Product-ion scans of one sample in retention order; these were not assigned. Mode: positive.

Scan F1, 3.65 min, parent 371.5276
m/e  rel_int
348.7241  1000
360.0171  818
247.9335  739
313.9436  614
254.9305  602
359.0075  557
339.9015  523
348.0000  511
308.9859  477
289.9445  443
246.9228  432
269.9355  432
297.9617  432
300.0323  398
328.6900  398
167.9542  386
311.1695  386
349.0033  386
367.9900  386
208.9557  375
131.0853  364

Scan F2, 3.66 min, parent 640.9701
m/e  rel_int
602.0173  1000
617.8329  417
203.9847  405
389.0003  405
622.0375  393
638.1642  393
136.0759  381
405.7581  381
603.4133  381
638.6301  381
268.9452  369
449.5109  369
84.0441  357
542.7514  357
329.9570  333
332.8555  333
345.1001  321
269.1258  309
383.1071  309
406.0508  309
634.1279  309
86.0938  297
197.1254  297
361.0841  297
543.3098  297
596.9891  297
339.0701  286
346.0055  286
384.2869  286
538.2003  286
583.1339  286
587.9909  286
409.0994  274
559.1060  274
389.1798  262
391.9803  262

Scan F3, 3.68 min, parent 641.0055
m/e  rel_int
640.9987  1000
602.0270  935
622.0317  345
337.1069  327
528.0679  280
562.0245  238
509.3170  214
387.1842  208
309.9532  202
528.9393  202
560.9311  202
639.3331  202
509.6536  190
580.4859  190
479.9878  179
541.4653  173
582.0003  173
316.8770  167
339.2142  167
517.9987  167
110.0666  161
499.9874  161
582.0286  161
619.9976  161
247.9003  155
254.1641  155
330.9608  155
624.7650  155
241.1271  149
247.9389  149
400.0146  149
515.1924  149
519.0346  149
252.8921  143
270.9464  143
292.9403  143

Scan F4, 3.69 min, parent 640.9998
m/e  rel_int
641.0005  1000
602.0222  234
603.0298  137
535.0480  120
253.9176  97
230.1176  91
270.0687  91
612.4870  91
538.7217  88
566.8502  88
562.9955  85
622.0245  85
238.0796  83
317.9771  83
372.8048  80
531.0433  80
577.9737  80
252.9752  77
272.9785  74
598.2269  74
130.0476  71
383.9901  71
532.5194  71
599.9401  71
638.9625  71
421.2798  68
463.5671  68
539.9990  68
566.9998  68
591.2324  68
191.1093  66
235.0767  66
252.9284  66
313.2016  66
480.5589  66
523.0341  66

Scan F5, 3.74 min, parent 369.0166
m/e  rel_int
360.0071  1000
359.0142  978
263.9501  844
161.1328  822
285.9507  755
331.9594  733
338.7467  733
353.7514  733
369.0205  733
156.9978  711
218.9906  689
328.9951  667
244.9348  645
318.7010  645
185.9468  622
215.0109  622
362.2229  622
298.0398  600
206.9660  556
209.0913  556
319.0510  556
338.7135  556
347.9902  556
348.4287  556
212.9131  533
259.0903  533
357.6660  533
149.1410  511
215.9728  511
356.3328  511
358.0143  489

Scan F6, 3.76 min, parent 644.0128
m/e  rel_int
644.0120  1000
640.9976  112
602.0247  112
641.5071  74
86.0987  38
637.9756  35
248.9183  33
603.0276  33
582.0293  30
622.0257  28
623.0284  28
595.9815  27
136.0757  27
206.1077  24
224.1068  24
562.0373  24
159.0858  24
441.0544  24
590.2988  24
641.4357  24
197.1278  23
252.9324  23
411.1390  22
494.0164  22
633.9366  22
270.9872  21
540.0068  21
563.8878  21
623.3280  21
197.0087  20
263.8546  20
393.9623  20
520.9861  20
624.3648  20
629.0746  20
363.1886  19

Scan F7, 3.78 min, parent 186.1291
m/e  rel_int
163.1153  1000
145.1060  213
186.1328  188
181.1255  184
75.0255  134
151.0389  128
116.0036  106
162.8750  106
89.0428  97
117.9756  97
143.0910  88
149.0072  88
139.0773  84
98.9761  81
127.0888  81
159.0794  72
102.9654  66
182.0197  66
81.9916  62
183.1187  62
111.1204  59
125.9844  59
135.1628  59
165.0072  59
128.9834  56
168.1488  56
129.0902  53
146.1053  53
167.1320  50

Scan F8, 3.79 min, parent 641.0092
m/e  rel_int
640.9998  1000
602.0186  563
564.2484  188
617.9717  166
626.3611  166
430.6691  157
582.0182  153
562.0071  148
183.9605  144
639.3657  144
167.1024  140
332.2228  140
500.5593  140
557.2160  140
612.9857  140
254.9290  135
571.2252  135
214.1160  131
379.9978  131
435.9811  131
186.9650  127
527.0068  127
562.8266  127
596.4640  127
289.9432  122
554.0054  122
254.8932  118
305.1570  114
347.3921  114
197.0704  109
132.0997  105
485.0902  105
600.0376  105
120.0831  100
497.3139  100
528.7924  100

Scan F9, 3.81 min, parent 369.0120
m/e  rel_int
355.9502  1000
248.9165  783
314.1498  542
349.0051  518
212.9180  494
210.9112  458
367.2600  422
358.0148  410
348.7253  398
325.0614  385
247.9287  374
346.2704  361
159.0108  349
327.1022  349
120.0804  337
288.9709  337
255.1226  325
350.0096  325
147.1096  313
243.9365  313
253.8831  313
347.0063  313
351.0054  313

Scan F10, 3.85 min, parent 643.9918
m/e  rel_int
602.0244  1000
641.0049  986
582.0132  556
247.9317  500
641.5223  500
435.9828  296
586.6656  289
401.7013  261
134.0514  253
641.9823  253
446.8651  239
384.2031  232
480.0187  225
553.9290  225
641.3245  225
230.0021  218
485.2858  218
611.6272  218
599.4542  211
153.0201  197
268.0761  197
634.2678  197
186.0921  183
219.0025  183
223.0298  183
240.1366  183
499.0993  183
459.0295  169
520.5055  169
405.8994  162
455.9660  162
556.8570  162
590.4294  162
614.4016  162
363.2103  155
618.8029  155

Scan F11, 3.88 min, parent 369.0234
m/e  rel_int
276.9853  1000
339.2243  877
288.9887  837
327.9923  796
251.2324  775
269.9350  775
349.0035  775
348.0150  755
349.1564  714
217.1270  673
340.2225  673
158.0565  653
297.7350  633
326.9714  612
342.9853  612
168.0084  592
295.0695  592
307.9953  592
348.7238  592
319.9845  571
358.0102  571
156.0806  551
185.9656  551
286.9266  551
350.0155  551
120.9696  531
242.9709  531
359.0049  531

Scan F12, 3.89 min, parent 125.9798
m/e  rel_int
84.9607  1000
102.9643  112
120.9830  68
113.9647  65
110.9654  55
84.0441  52
90.9400  52

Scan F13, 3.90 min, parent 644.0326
m/e  rel_int
641.0076  1000
641.5192  833
602.0192  726
477.9961  702
641.4911  571
524.2232  524
237.9724  452
433.9832  441
562.0173  428
622.0143  428
535.1351  417
558.1409  405
642.0152  405
575.0837  393
189.9605  381
356.1830  381
627.0967  381
207.9126  357
464.2165  357
519.2482  357
569.8283  345
601.8098  345
216.1312  333
282.1506  333
301.0137  333
432.0959  333
577.2124  333
609.2797  333
612.2466  333
617.2428  333
517.9917  322
210.8985  309
487.9506  309
556.8746  309
568.0916  309
582.5472  309

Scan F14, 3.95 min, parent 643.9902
m/e  rel_int
641.0078  1000
602.0216  580
641.5051  234
622.0292  165
509.0300  132
613.7165  126
353.8785  117
638.9686  114
583.7205  111
640.1434  105
518.0124  102
562.2513  96
413.9933  90
639.9802  90
641.3306  90
441.9590  87
444.1916  87
556.9033  87
338.2381  84
553.2333  84
215.9242  81
288.8325  81
359.0100  81
565.5873  81
432.4382  78
551.7739  78
625.2232  78
641.7032  78
87.0559  72
178.8894  72
187.0206  72
336.9908  72
523.8683  72
375.9643  69
394.9601  69
597.9717  69

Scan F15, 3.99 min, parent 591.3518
m/e  rel_int
278.1887  1000
218.1035  126
279.1933  122
234.1354  89
233.1403  78
233.0594  74
181.1045  58
401.0748  57
128.0615  55
117.0710  53
280.0418  51
141.0714  50
202.0782  50
285.0127  48
365.0411  46
144.9050  44
425.0018  44
435.7518  44
275.0919  42
524.1081  42
533.2382  42
204.9041  41
218.9998  41
232.1002  41
300.0634  41
389.1005  41
462.7419  41
589.3029  41
204.0951  39
229.1209  39
248.8449  39
457.0497  39
132.1030  37
178.0728  37
247.0847  37
473.1909  37

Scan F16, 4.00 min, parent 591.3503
m/e  rel_int
278.1887  1000
233.1326  243
279.1933  168
346.8612  82
91.0610  80
387.0621  75
343.0051  71
158.0326  69
570.4539  67
255.8913  65
191.0880  62
448.2650  60
247.0490  58
253.1322  58
271.0016  58
308.1324  56
357.9291  56
471.9774  54
483.2034  52
492.4037  52
517.2267  52
560.4186  52
565.9640  52
337.2098  49
424.9043  49
579.3018  49
581.9926  49
180.0795  47
235.0612  47
292.0117  47
337.1186  47
507.8924  47
516.9212  47
540.8870  47
437.1373  45
477.1649  45

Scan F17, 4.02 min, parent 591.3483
m/e  rel_int
278.1909  1000
279.1949  170
233.1242  116
583.3053  70
589.1273  70
218.1101  67
327.0569  61
416.8985  60
204.0937  55
398.6616  54
443.5013  54
390.2540  53
196.9470  50
581.5513  48
226.1201  47
585.2144  47
164.9840  45
310.1351  45
133.0648  44
282.9265  44
464.1492  43
337.1129  41
518.9139  41
520.9399  41
156.0594  40
294.0633  40
341.9460  40
148.9510  38
178.0769  38
191.0861  38
258.9336  38
388.8837  38
588.8676  38
202.0163  37
355.2205  37
218.0233  36

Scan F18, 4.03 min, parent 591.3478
m/e  rel_int
278.1918  1000
279.1945  262
337.1026  119
233.1341  89
86.0974  78
339.0625  75
494.9391  69
543.9752  60
155.0389  56
188.9927  56
187.0286  54
564.9069  54
263.1291  51
430.0361  51
504.2063  50
130.0779  48
204.0978  47
589.2238  47
159.0739  45
415.4712  45
423.2463  45
430.4912  44
205.1012  42
224.1019  41
473.1974  41
135.0053  39
234.1361  39
477.1302  39
546.9275  39
581.8687  39
331.2146  38
454.1813  38
547.5568  38
295.0450  36
538.9461  36
542.9551  36

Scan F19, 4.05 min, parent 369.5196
m/e  rel_int
339.2185  1000
243.9363  983
360.0160  831
229.9236  780
313.9398  746
347.8503  661
317.9807  610
331.9482  610
230.8852  559
245.9366  559
288.9929  542
358.0124  542
204.0010  525
351.1962  525
258.0416  491
347.9943  491
287.9450  458
357.3956  458
266.9256  441
282.9977  441
341.2372  441
357.4366  441
357.9660  441
135.1154  424

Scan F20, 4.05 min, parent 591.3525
m/e  rel_int
278.1913  1000
279.1915  337
233.1319  118
218.1067  77
186.1712  73
205.1082  70
242.1189  68
95.0889  64
357.2224  64
500.9030  62
557.8806  62
341.9377  60
429.8786  60
141.1018  58
463.9034  58
536.5486  58
558.0680  58
280.1927  56
507.9532  56
352.0779  50
419.9367  50
505.9908  50
507.0458  50
525.0706  50
81.0322  48
179.0858  48
231.0568  48
422.5051  48
503.0738  48
546.9743  48
335.1689  46
374.2162  46
217.0055  44
491.0775  44
514.1031  44
570.5290  44

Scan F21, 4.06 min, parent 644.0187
m/e  rel_int
641.0062  1000
602.0325  844
622.0302  447
455.9852  348
249.1898  298
577.7877  262
389.1082  255
552.5089  255
637.9859  248
334.1248  234
143.0968  213
356.8801  213
557.1271  213
278.1969  206
577.9223  206
257.1751  199
257.9717  199
557.2349  199
572.5363  199
268.9603  192
279.1919  192
489.0747  192
538.9568  192
301.0832  184
470.9949  184
583.0463  184
125.9910  177
309.9475  177
604.1237  177
623.9976  177
404.8082  170
568.2135  170
604.0096  170
606.3607  170
608.2661  170
641.3342  170

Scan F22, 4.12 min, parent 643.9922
m/e  rel_int
641.0110  1000
602.0253  439
233.0383  339
453.5096  308
503.7445  292
636.7896  292
638.3314  292
603.0294  285
641.5095  269
99.0479  262
195.9180  262
280.0020  262
632.3246  254
86.0992  246
130.0669  246
315.1347  231
473.4963  231
461.2285  223
587.4751  223
250.0815  215
623.8187  215
265.9730  208
486.9925  208
144.0102  200
223.0297  200
390.0371  200
455.9754  200
545.0099  200
602.1669  200
312.0575  192
582.0140  192
245.1263  185
247.1159  185
257.1153  185
455.9299  185
640.6021  185

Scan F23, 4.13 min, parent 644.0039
m/e  rel_int
644.0110  1000
641.0079  172
641.5024  104
602.0363  98
538.0034  36
170.9587  33
546.9565  31
601.2701  31
603.9521  31
339.1404  28
523.1169  28
553.4489  28
580.9042  28
638.8842  28
504.4933  27
641.2823  27
597.9543  25
212.9200  25
559.0847  25
345.1315  24
527.0850  24
603.0346  24
277.8837  23
385.2145  23
402.8188  23
429.8732  23
118.0841  22
204.9736  22
215.1411  22
259.0193  22
365.1387  22
353.0676  20
368.9377  20
504.7083  20
554.2832  20
575.5561  20

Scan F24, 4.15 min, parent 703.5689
m/e  rel_int
184.0729  1000
644.0116  257
703.5751  201
129.1052  155
306.9549  146
686.8955  96
696.1750  96
437.1407  93
450.7367  90
124.9995  87
222.1300  85
622.0348  85
461.7387  82
687.1828  82
212.1075  79
319.1133  79
370.0126  79
663.4279  79
628.7181  76
685.9920  76
396.0861  73
505.4478  73
610.3066  73
477.7249  70
277.1810  67
311.0142  67
399.2296  67
183.1518  64
276.9503  64
332.1576  64
643.8928  64
185.0741  61
297.1886  61
137.0758  58
242.9472  58
298.7980  58

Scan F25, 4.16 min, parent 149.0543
m/e  rel_int
106.9947  1000
86.0158  800
85.0363  725
105.0313  625
134.0161  575
122.0138  525
123.1179  525
146.0181  500
133.9489  425

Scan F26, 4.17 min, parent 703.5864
m/e  rel_int
184.0721  1000
644.0162  582
124.9983  131
645.0017  104
700.0433  94
265.0501  89
581.3829  89
339.2747  82
389.0321  82
249.9209  77
641.5249  77
652.6254  77
700.7915  77
701.2021  77
441.4419  72
458.9973  72
182.9557  69
184.0385  69
222.9790  69
382.9615  69
654.5211  69
701.3468  69
426.8942  67
224.9385  64
443.6844  64
445.5258  64
675.9352  64
283.2125  62
311.1454  62
576.2878  62
613.2876  62
166.0638  59
240.1357  59
417.1668  59
579.0100  59
622.0225  59

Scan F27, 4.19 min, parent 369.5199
m/e  rel_int
245.9335  1000
349.0076  986
247.9339  797
338.9551  595
143.0321  487
286.1118  487
180.9986  459
327.6892  446
338.7339  446
360.9506  432
318.6926  419
204.9813  406
243.9448  406
311.9565  406
351.9776  406
248.1506  392
238.0913  378
357.2341  365
152.0965  351
227.9257  351
264.9539  351
274.9484  351
285.7371  351
297.9919  351
318.9368  351
337.9992  351
339.0023  351
339.2740  338

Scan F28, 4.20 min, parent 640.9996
m/e  rel_int
640.9963  1000
602.0023  433
602.0397  406
602.9701  256
603.0317  239
339.2959  206
490.8920  194
246.9557  189
588.3710  189
311.9562  183
155.0096  178
483.0944  178
390.1739  172
596.9385  172
465.4116  161
562.0041  161
132.0649  156
291.8125  156
510.5355  156
588.9232  150
290.9297  144
594.7603  144
218.9338  139
283.0770  139
330.8312  139
530.0174  139
572.9915  139
129.0990  133
263.0788  133
303.9155  133
461.2131  133
271.9546  128
309.9229  128
310.1369  128
361.0215  128
369.4496  128

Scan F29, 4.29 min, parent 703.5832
m/e  rel_int
184.0737  1000
644.0120  402
703.5779  275
622.0269  214
185.0757  178
645.0063  160
701.2582  87
337.1049  75
424.9974  75
376.9709  73
699.0657  73
369.2080  71
617.0140  69
662.9746  69
365.1477  67
608.9549  67
170.0588  65
386.2238  65
443.2294  65
666.5314  65
467.9359  63
623.0349  63
700.9047  61
143.0493  59
166.0579  59
342.7167  59
415.0452  57
607.3811  57
701.3201  57
225.1238  55
643.9614  55
337.2804  53
562.3315  53
605.1979  53
169.1025  51
86.0944  49

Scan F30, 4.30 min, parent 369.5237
m/e  rel_int
247.9266  1000
245.9365  735
254.9358  694
246.9158  663
191.0223  500
355.9563  388
313.9363  377
267.9801  367
347.7328  367
175.1488  347
237.0994  347
360.9653  347
129.0493  337
301.0914  337
276.9862  326
348.7219  326
138.9848  296
175.9426  286
307.7099  286
331.0467  286
340.0263  286
348.9985  286
162.9622  275
297.7048  275
308.9833  265
309.9203  265

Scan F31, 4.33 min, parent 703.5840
m/e  rel_int
184.0734  1000
644.0091  232
703.5823  227
645.0099  82
601.8897  75
110.8642  68
340.2841  61
484.0868  61
574.2747  61
236.9530  56
357.9683  56
261.1582  54
267.2829  54
489.9694  54
494.5379  54
561.0563  54
342.9985  52
424.5021  52
492.3439  52
140.0649  49
394.3487  49
213.1215  47
352.0285  47
622.0575  47
184.0409  45
238.0872  45
447.7293  45
611.0177  45
425.0667  44
597.0117  44
602.9913  44
649.3424  44
161.0051  42
594.1741  42
226.8994  40
251.0955  40

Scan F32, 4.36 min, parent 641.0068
m/e  rel_int
602.0145  1000
229.1114  443
525.0037  420
553.7502  386
137.0665  375
261.0604  375
560.8948  375
192.9800  352
318.0177  352
562.0021  352
582.0206  341
458.8520  318
497.0013  318
310.0011  307
334.0154  307
433.9839  307
519.9971  307
623.3010  307
634.4227  307
637.4261  307
348.9551  295
375.1262  295
456.0783  295
594.8313  295
416.1172  284
592.3169  284
629.6503  284
156.0773  273
639.3712  273
310.9197  261
354.9141  261
360.1282  261
623.3629  261
164.0771  250
287.9504  250
615.0084  250

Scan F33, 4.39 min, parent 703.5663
m/e  rel_int
184.0732  1000
644.0111  365
703.5662  175
436.0361  116
124.9983  74
631.4606  65
105.0591  62
318.9527  62
360.6661  60
339.2831  58
120.0817  57
433.0971  55
342.1518  53
643.0358  53
255.0502  50
623.5534  50
604.5663  48
627.9584  45
580.0128  43
697.9930  43
186.0782  41
278.8434  41
312.6724  41
526.9123  41
575.0461  41
668.9376  41
177.1046  39
330.1119  39
534.1384  39
618.5878  39
641.0228  39
185.0804  38
251.9272  38
258.0606  38
581.6137  38
581.9885  38

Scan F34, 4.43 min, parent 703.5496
m/e  rel_int
184.0731  1000
644.0043  242
86.0966  71
643.9014  63
622.0327  58
510.4308  51
339.2651  48
641.7306  48
193.1564  45
416.9936  44
184.0431  43
422.9218  43
113.9607  41
343.9285  41
197.0277  38
277.0946  38
351.0628  38
478.0259  38
515.1799  38
124.9998  37
672.0983  37
676.9832  36
166.0467  34
173.1285  34
331.2123  34
390.9521  34
443.9532  34
494.2629  34
662.3516  34
264.0760  33
672.6260  33
110.0710  32
224.0545  32
299.9508  32
432.9761  32
482.8536  32

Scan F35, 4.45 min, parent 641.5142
m/e  rel_int
602.0149  1000
559.9882  925
269.0711  900
641.5067  875
582.0163  850
561.6298  825
525.5689  800
501.5089  775
454.9843  750
474.5156  750
299.0201  725
470.2584  725
161.9676  700
311.2562  700
550.4576  700
87.0980  675
395.1198  675
395.4564  650
549.2778  650
156.1111  625
188.9184  625
283.1199  625
147.0774  600
385.1106  600
514.2438  600
581.9221  600
313.9315  575
455.9676  575
477.9910  575
508.9631  575
615.9600  575
131.0054  550
316.1291  550
222.0218  525
232.9211  525
338.1092  525

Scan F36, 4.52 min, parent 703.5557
m/e  rel_int
184.0733  1000
644.0128  188
185.0770  146
124.9984  105
401.0224  65
86.0969  48
644.1066  48
87.0581  46
635.9770  46
622.0353  45
97.1069  42
485.1483  42
513.0689  42
139.0939  40
332.1165  40
400.0222  38
689.9762  38
306.8971  37
590.2943  37
634.6738  37
693.7271  37
261.0951  36
287.9441  36
292.2863  36
645.0165  36
163.0016  34
169.0257  34
349.2261  34
420.9389  34
549.3437  34
399.1500  33
484.1642  33
491.9577  33
245.9309  32
387.0269  32
426.0712  32

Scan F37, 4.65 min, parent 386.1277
m/e  rel_int
386.1275  1000
230.1181  304
229.1074  300
231.1214  249
320.1494  98
363.2518  98
229.0292  94
370.0353  94
85.0296  86
191.9697  86
294.1646  84
322.1206  84
329.9993  84
305.1429  82
341.2357  82
214.0794  79
190.0863  74
113.0588  72
370.8767  72
197.0763  70
302.0603  70
213.0857  67
186.0921  65
294.9439  65
305.1164  62
360.1638  62
149.0131  60
162.1051  60
255.0288  58
267.1309  58
303.0169  58
378.0264  58
97.0161  55
293.1775  55
319.1515  55
330.9732  55

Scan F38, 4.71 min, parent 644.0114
m/e  rel_int
644.0190  1000
602.0236  125
641.0100  102
495.0238  86
207.9914  75
622.0261  73
213.1225  71
411.0084  71
284.8492  67
487.3994  65
181.0308  63
179.0037  58
227.0951  58
242.9263  58
485.1725  58
567.0125  58
626.2970  58
225.0687  56
451.0384  54
246.9180  52
311.9331  52
318.8738  52
442.1756  52
119.0772  50
627.3278  50
136.0642  48
505.8922  48
602.2019  48
419.1495  46
450.8805  46
543.8899  44
574.7846  44
593.1125  44
632.7910  44
316.9671  42
332.0268  42

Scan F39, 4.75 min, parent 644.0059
m/e  rel_int
644.0087  1000
641.0193  148
601.9999  107
641.5142  63
382.2727  49
641.4702  47
411.2047  45
457.9688  44
613.8295  44
229.1530  42
267.1245  42
441.1897  42
504.1342  42
332.2202  41
449.6680  41
189.0470  40
604.5319  38
627.3873  38
419.9628  37
582.0439  37
622.0125  36
214.9633  34
549.7088  34
551.2947  34
615.0085  34
386.0713  33
117.9953  31
216.0988  31
488.0079  31
546.2141  31
159.0121  30
318.9197  30
496.0324  30
582.0092  30
200.0248  29
494.9839  29

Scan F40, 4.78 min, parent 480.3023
m/e  rel_int
339.2896  1000
337.2780  330
340.2959  217
480.3064  144
86.0993  104
231.0641  86
115.0792  81
228.0652  79
339.2390  79
451.0823  79
306.9679  72
222.9380  70
167.0238  68
205.0889  68
448.2713  68
451.7073  65
458.0013  63
392.8743  61
123.1147  59
270.8621  59
330.0332  56
420.9962  56
425.2723  56
250.9753  54
265.2373  54
299.2482  54
331.1807  52
357.2224  52
136.9220  50
320.2313  50
233.0716  47
369.2016  47
313.2091  45
324.2245  43
457.1302  43
95.0811  41

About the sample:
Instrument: impact
Method: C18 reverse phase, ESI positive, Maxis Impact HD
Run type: standard
Project: Malawi Legume Study
Accession: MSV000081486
